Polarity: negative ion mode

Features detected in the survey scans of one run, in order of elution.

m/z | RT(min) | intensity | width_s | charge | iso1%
627.425 | 15.53 | 2.2e1 | 2 | - | -
197.852 | 15.53 | 1.3e1 | 6 | - | -
476.184 | 15.53 | 9.7e0 | 4 | - | -
306.752 | 15.54 | 1.3e1 | 4 | - | -
273.780 | 15.54 | 1.2e1 | 7 | - | -
297.785 | 15.55 | 8.1e0 | 3 | - | -
174.858 | 15.57 | 2.9e1 | 3 | - | -
263.161 | 15.58 | 1.8e1 | 5 | - | -
155.866 | 15.58 | 1.1e1 | 5 | - | -
183.861 | 15.58 | 1.3e1 | 6 | - | -
167.866 | 15.58 | 1.0e1 | 3 | - | -
747.457 | 15.58 | 6.2e0 | 7 | - | -
691.520 | 15.59 | 1.1e1 | 7 | - | -
707.460 | 15.60 | 3.0e1 | 4 | - | -
174.861 | 15.61 | 2.3e1 | 9 | - | -
316.769 | 15.61 | 1.5e1 | 5 | - | -
681.424 | 15.61 | 1.4e1 | 5 | - | -
406.677 | 15.61 | 1.0e1 | 5 | - | -
184.858 | 15.63 | 1.4e1 | 5 | - | -
698.496 | 15.63 | 8.1e0 | 3 | - | -
102.932 | 15.64 | 2.9e1 | 4 | - | -
265.140 | 15.64 | 6.1e0 | 5 | - | -
308.749 | 15.66 | 2.6e1 | 5 | - | -
176.850 | 15.66 | 1.5e1 | 5 | - | -
367.701 | 15.66 | 7.1e0 | 5 | - | -
479.340 | 15.67 | 1.2e1 | 7 | - | -
123.903 | 15.68 | 1.4e1 | 10 | - | -
325.185 | 15.69 | 2.9e1 | 4 | - | -
713.184 | 15.69 | 2.9e1 | 8 | - | -
683.463 | 15.69 | 2.2e1 | 5 | - | -
183.856 | 15.69 | 1.3e1 | 5 | - | -
129.932 | 15.69 | 5.1e0 | 5 | - | -
926.233 | 15.73 | 1.5e1 | 6 | - | -
585.359 | 15.74 | 8.1e0 | 3 | - | -
925.215 | 15.75 | 2.1e1 | 2 | - | -
234.818 | 15.76 | 2.2e1 | 6 | - | -
695.507 | 15.76 | 1.1e1 | 4 | - | -
114.931 | 15.77 | 3.3e1 | 16 | - | -
308.750 | 15.77 | 2.6e1 | 12 | - | -
197.853 | 15.78 | 1.9e1 | 7 | - | -
176.854 | 15.78 | 1.3e1 | 4 | - | -
219.835 | 15.78 | 9.1e0 | 7 | - | -
102.936 | 15.80 | 1.9e1 | 5 | - | -
492.095 | 15.80 | 1.5e1 | 3 | - | -
357.147 | 15.81 | 2.1e1 | 6 | - | -
494.094 | 15.81 | 1.7e1 | 3 | - | -
210.819 | 15.82 | 1.1e1 | 4 | - | -
184.862 | 15.84 | 2.4e1 | 6 | - | -
197.853 | 15.84 | 1.5e1 | 3 | - | -
325.182 | 15.85 | 3.2e1 | 7 | - | -
126.930 | 15.85 | 1.1e1 | 5 | - | -
571.346 | 15.85 | 8.1e0 | 3 | - | -
174.861 | 15.86 | 2.3e1 | 4 | - | -
708.473 | 15.86 | 2.0e1 | 3 | - | -
219.836 | 15.86 | 9.7e0 | 6 | - | -
201.850 | 15.87 | 3.0e1 | 5 | - | -
135.889 | 15.88 | 1.3e1 | 5 | - | -
293.177 | 15.90 | 3.4e1 | 8 | - | -
457.310 | 15.90 | 1.4e1 | 3 | - | -
195.810 | 15.90 | 1.4e1 | 8 | - | -
488.620 | 15.90 | 1.3e1 | 5 | - | -
655.395 | 15.90 | 8.6e0 | 3 | - | -
235.814 | 15.90 | 5.1e0 | 4 | - | -
263.163 | 15.91 | 2.3e1 | 6 | - | -
236.816 | 15.91 | 2.1e1 | 3 | - | -
189.861 | 15.91 | 9.1e0 | 5 | - | -
485.279 | 15.91 | 3.0e1 | 8 | - | -
272.781 | 15.91 | 2.1e1 | 4 | - | -
187.848 | 15.92 | 1.0e1 | 4 | - | -
697.491 | 15.94 | 1.0e1 | 4 | - | -
234.817 | 15.95 | 3.4e1 | 14 | - | -
118.928 | 15.95 | 2.1e1 | 3 | - | -
197.857 | 15.95 | 1.6e1 | 5 | - | -
118.897 | 15.95 | 1.2e1 | 4 | - | -
217.855 | 15.95 | 9.1e0 | 4 | - | -
696.528 | 15.96 | 7.1e0 | 5 | - | -
198.864 | 15.97 | 2.0e1 | 5 | - | -
628.403 | 15.97 | 6.1e0 | 4 | - | -
499.359 | 15.97 | 2.6e1 | 5 | - | -
135.895 | 15.97 | 1.0e1 | 7 | - | -
494.090 | 15.97 | 9.1e0 | 3 | - | -
495.328 | 15.98 | 7.1e0 | 4 | - | -
114.937 | 15.99 | 2.8e1 | 5 | - | -
569.365 | 15.99 | 1.7e1 | 2 | - | -
126.927 | 15.99 | 9.1e0 | 6 | - | -
201.852 | 16.00 | 2.9e1 | 3 | - | -
299.773 | 16.00 | 1.1e1 | 4 | - | -
183.859 | 16.00 | 1.0e1 | 5 | - | -
218.824 | 16.01 | 3.0e1 | 11 | - | -
499.352 | 16.01 | 2.8e1 | 5 | - | -
709.450 | 16.02 | 1.6e1 | 8 | - | -
468.319 | 16.03 | 2.3e1 | 4 | - | -
263.163 | 16.03 | 2.0e1 | 4 | - | -
222.837 | 16.03 | 1.5e1 | 5 | - | -
465.316 | 16.04 | 1.8e1 | 4 | - | -
202.850 | 16.05 | 1.1e1 | 6 | - | -
137.892 | 16.06 | 7.7e0 | 4 | - | -
195.808 | 16.07 | 1.4e1 | 4 | - | -
172.863 | 16.08 | 8.1e0 | 6 | - | -
406.268 | 16.08 | 3.1e1 | 7 | - | -
